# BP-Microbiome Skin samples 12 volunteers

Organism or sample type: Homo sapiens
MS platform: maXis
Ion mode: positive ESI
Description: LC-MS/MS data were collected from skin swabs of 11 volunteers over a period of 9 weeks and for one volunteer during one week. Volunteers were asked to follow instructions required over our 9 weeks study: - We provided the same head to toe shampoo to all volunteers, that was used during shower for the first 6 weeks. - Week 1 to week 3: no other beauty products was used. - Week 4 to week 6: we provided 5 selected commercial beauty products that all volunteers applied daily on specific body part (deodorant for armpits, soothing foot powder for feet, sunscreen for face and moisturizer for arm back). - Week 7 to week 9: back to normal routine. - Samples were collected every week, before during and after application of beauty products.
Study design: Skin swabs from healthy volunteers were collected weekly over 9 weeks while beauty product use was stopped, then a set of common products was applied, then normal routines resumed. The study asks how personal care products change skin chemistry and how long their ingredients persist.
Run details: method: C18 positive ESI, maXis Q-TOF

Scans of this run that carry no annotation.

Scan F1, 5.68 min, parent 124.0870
strong (>30%): 124.0849 97.0773 100.0336
medium (5-30%): 91.0264 90.0202 107.0683 105.9338 105.1150

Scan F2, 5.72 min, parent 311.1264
strong (>30%): 311.1261
medium (5-30%): 101.0602 267.1847 294.2112 176.1444 142.9361 270.2374 159.9650 309.1998 295.2385

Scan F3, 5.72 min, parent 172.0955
strong (>30%): 134.0344 153.0492 148.9758 155.1047 103.0706 131.1069 137.0943 162.0511 138.0292 136.9546

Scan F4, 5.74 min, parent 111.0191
strong (>30%): 99.0143 87.0036 97.0264 88.0231 100.0296 97.9922 109.0210 102.9959
medium (5-30%): 79.0166

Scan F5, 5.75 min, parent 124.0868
strong (>30%): 124.0852 100.0325 81.8729 112.8758 91.0283 112.0242 105.9318

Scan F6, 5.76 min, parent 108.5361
strong (>30%): 98.5097 98.0119 97.5126
medium (5-30%): 88.8208 95.8765 104.8338
weak (<5%): 95.5361

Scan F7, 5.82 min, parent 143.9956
strong (>30%): 88.0189 111.0387 79.0148 99.0241 102.0297 121.9659 104.0314 104.9805 99.0459 84.9557

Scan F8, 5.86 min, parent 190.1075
strong (>30%): 190.1049 130.0864 150.9634 121.9603 172.1004 167.9470 173.1756 154.9364 107.9258 154.9685

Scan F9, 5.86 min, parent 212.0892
strong (>30%): 151.9837 212.0865 82.0277 202.9720 208.0961 140.9995 130.0870 194.9389 87.0778 195.1193

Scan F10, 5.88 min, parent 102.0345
strong (>30%): 88.0235 78.9088 79.0189 100.0296 97.0283 89.0195
medium (5-30%): 87.9723 91.0264

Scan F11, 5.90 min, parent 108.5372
strong (>30%): 98.5123 108.5333 97.5146 87.0034 88.6729 101.0482 98.0108

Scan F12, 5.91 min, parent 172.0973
strong (>30%): 172.0994 103.0766 112.0052 148.9732 154.9413 155.9699 131.1228 153.9728
medium (5-30%): 131.1479

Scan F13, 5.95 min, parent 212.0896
strong (>30%): 212.0896 130.0788 151.9812 195.1748 195.1248 134.0124 178.0491 133.9676
medium (5-30%): 177.1536 129.9282

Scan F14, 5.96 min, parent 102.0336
strong (>30%): 88.0226 91.0245 90.9999 79.0131 97.0285
medium (5-30%): 97.1126

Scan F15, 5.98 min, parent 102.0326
strong (>30%): 88.0227 97.0276 79.0184 82.0205 100.0317 91.0303
medium (5-30%): 84.9576 91.0986 98.0317

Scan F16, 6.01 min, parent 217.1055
strong (>30%): 217.1057 158.0818 174.0559 138.9862 172.0970 209.1328 195.0639
medium (5-30%): 174.9671 159.8822

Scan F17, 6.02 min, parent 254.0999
strong (>30%): 254.0989 172.0984 237.2129 155.1394 212.1536
medium (5-30%): 193.0341 139.1104 172.1335 155.1072 173.1025

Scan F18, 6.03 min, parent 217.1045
strong (>30%): 217.1036 151.9421 145.8658 192.1843 158.0774
medium (5-30%): 179.0640 177.1167 200.1554 199.1638 159.0913

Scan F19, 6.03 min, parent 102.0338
strong (>30%): 88.0210
medium (5-30%): 84.9594 89.8789

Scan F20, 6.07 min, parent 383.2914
strong (>30%): 130.0479 131.0593 89.8638 147.0739 340.2529 367.2686 113.0239 129.0676 163.0346 203.0713

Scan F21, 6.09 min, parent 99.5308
strong (>30%): 98.0081 88.0227 97.0066 90.0184

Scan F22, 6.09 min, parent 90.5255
strong (>30%): 88.0229 79.0202
medium (5-30%): 79.5158

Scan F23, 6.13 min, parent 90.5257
strong (>30%): 88.0236 90.5255 79.0182

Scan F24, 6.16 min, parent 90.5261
strong (>30%): 88.0222 79.0177

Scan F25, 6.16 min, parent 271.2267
strong (>30%): 99.0816 213.1043 111.1129 232.8608 101.0643 184.1539 247.2179 225.1149
medium (5-30%): 85.1060 98.0002

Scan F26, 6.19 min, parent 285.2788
strong (>30%): 285.2816 91.0530
medium (5-30%): 86.1122 268.2711 103.0747 124.1213 224.9271 83.0826 109.1145 141.0680

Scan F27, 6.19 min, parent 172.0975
strong (>30%): 148.9770 149.9832 114.1000 130.9684 134.0391 89.9373 85.9481 112.9520 87.0426 172.0936

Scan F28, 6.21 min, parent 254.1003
strong (>30%): 172.0981 243.1528 87.0445 129.0936
medium (5-30%): 254.0985 183.9113 195.1195 219.1216 231.0504 133.0880

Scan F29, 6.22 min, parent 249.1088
strong (>30%): 172.0970 123.0385 167.9110 230.1357 103.0606
medium (5-30%): 86.0642 191.1853

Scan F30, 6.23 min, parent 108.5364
strong (>30%): 98.5110 76.1712 84.9411
medium (5-30%): 97.5137 80.4777 106.5384 79.1440 99.0203 98.6724

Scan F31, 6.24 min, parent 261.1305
strong (>30%): 184.1080 217.0694 169.0825 101.0583 144.8783 150.9757 237.9115 162.0132 252.9647 185.1020

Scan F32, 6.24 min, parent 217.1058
strong (>30%): 217.1050 158.0816
medium (5-30%): 200.1779 80.9456 157.0942

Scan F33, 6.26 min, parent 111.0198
strong (>30%): 88.0252 79.0202 102.0339 97.0108 106.0137
medium (5-30%): 99.8568

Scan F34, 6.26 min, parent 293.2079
strong (>30%): 293.2048 237.1153 189.1155 276.2549 277.2139 219.0950 124.9799
medium (5-30%): 161.0985 134.0391 174.1581

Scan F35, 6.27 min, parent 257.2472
strong (>30%): 133.0879 153.1230 139.9910 121.0990 239.1457 103.0726 166.0562 241.2036 139.1104 149.1323

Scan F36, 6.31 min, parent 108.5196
strong (>30%): 106.0301 99.1390 75.9874

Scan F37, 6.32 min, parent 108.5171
strong (>30%): 98.5111 79.0185 97.0265
medium (5-30%): 98.0100 97.5128 92.1623

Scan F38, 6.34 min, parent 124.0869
strong (>30%): 124.0871
medium (5-30%): 91.0265

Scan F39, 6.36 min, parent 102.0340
strong (>30%): 88.0222 97.0282 79.0186 97.0520
medium (5-30%): 97.9923 91.0531

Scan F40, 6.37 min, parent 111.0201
strong (>30%): 99.0103 109.0175 88.0226 79.0207 80.0022 100.0120 87.0036 106.0157 100.0316 97.0293

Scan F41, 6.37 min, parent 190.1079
strong (>30%): 130.0881 109.1020 168.9893 149.9393 144.0061 180.0868 166.9899 172.9873 176.9764 164.1175

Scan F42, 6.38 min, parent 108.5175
strong (>30%): 97.0284 86.9999 90.9463 89.9354

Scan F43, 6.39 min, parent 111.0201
strong (>30%): 79.0201 87.0017 97.0278 98.0099 96.0108 105.9502

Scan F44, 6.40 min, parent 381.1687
strong (>30%): 381.1674
medium (5-30%): 379.2265 273.2330 227.8971 298.9044 358.8340 339.3692 104.0679 254.1039 82.9430

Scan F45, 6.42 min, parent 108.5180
strong (>30%): 98.0080 87.0036

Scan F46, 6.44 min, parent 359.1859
strong (>30%): 148.9862 80.9509 359.1839 163.0759 241.1387 301.1403 299.7437
medium (5-30%): 253.9519 288.2337 158.0823

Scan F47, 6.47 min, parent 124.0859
strong (>30%): 124.0869 124.0402 123.0559 123.9662

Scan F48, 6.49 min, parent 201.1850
strong (>30%): 201.1815 158.9594 117.0942 97.0989 106.0668 75.0424 143.9989 159.9699 95.0839 131.1069

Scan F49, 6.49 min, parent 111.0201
strong (>30%): 88.0226 97.0127 78.9989 87.0035 99.0103 79.0148 109.0168

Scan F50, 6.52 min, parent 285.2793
strong (>30%): 221.0559 101.0362 270.9606 89.0571 163.0953 268.1830 181.1554 229.2105 153.1278 135.1113

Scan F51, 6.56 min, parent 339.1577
strong (>30%): 339.1584 116.9696 168.1068
medium (5-30%): 295.1667 250.8982 279.0804 231.1439 191.1796 337.1050 337.2231

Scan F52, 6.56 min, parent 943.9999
strong (>30%): 944.0018 291.2318 640.9420 205.0846 356.8449 592.8984
medium (5-30%): 318.8835 904.3535 634.3409 697.3935

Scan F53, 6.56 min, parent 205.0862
strong (>30%): 160.8134 87.0425 101.0602 182.9526 188.1244
medium (5-30%): 174.1161 151.1051 161.9726 188.9761

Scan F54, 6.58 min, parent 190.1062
strong (>30%): 190.1066 173.0657 145.9762 150.0976 87.0409
medium (5-30%): 144.0992 144.9811 147.9523 105.0559 86.0568

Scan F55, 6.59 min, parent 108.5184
strong (>30%): 98.5093 97.0284 100.5094 99.5136 98.6763
medium (5-30%): 95.2682

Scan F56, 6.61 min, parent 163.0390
strong (>30%): 163.0372 88.0768 160.0379
medium (5-30%): 143.9942 135.0420

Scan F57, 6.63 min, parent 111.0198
strong (>30%): 97.0128 97.0290 88.0220 109.0170 100.0317 100.0735
medium (5-30%): 99.0104

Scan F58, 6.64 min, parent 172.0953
strong (>30%): 153.9408 126.0846 137.0128 87.0500 101.0583 89.9373 148.9782 114.0936 130.9636 107.9486

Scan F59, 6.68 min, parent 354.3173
strong (>30%): 332.3033 173.0736 336.2893 315.9863 200.0569 331.3010 109.1062 147.0855 313.2079 229.0813

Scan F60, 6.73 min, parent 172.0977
strong (>30%): 172.0951 148.9789 155.0998 130.9659 87.0463 117.0965
medium (5-30%): 94.8787 117.9456 89.9411 84.0493
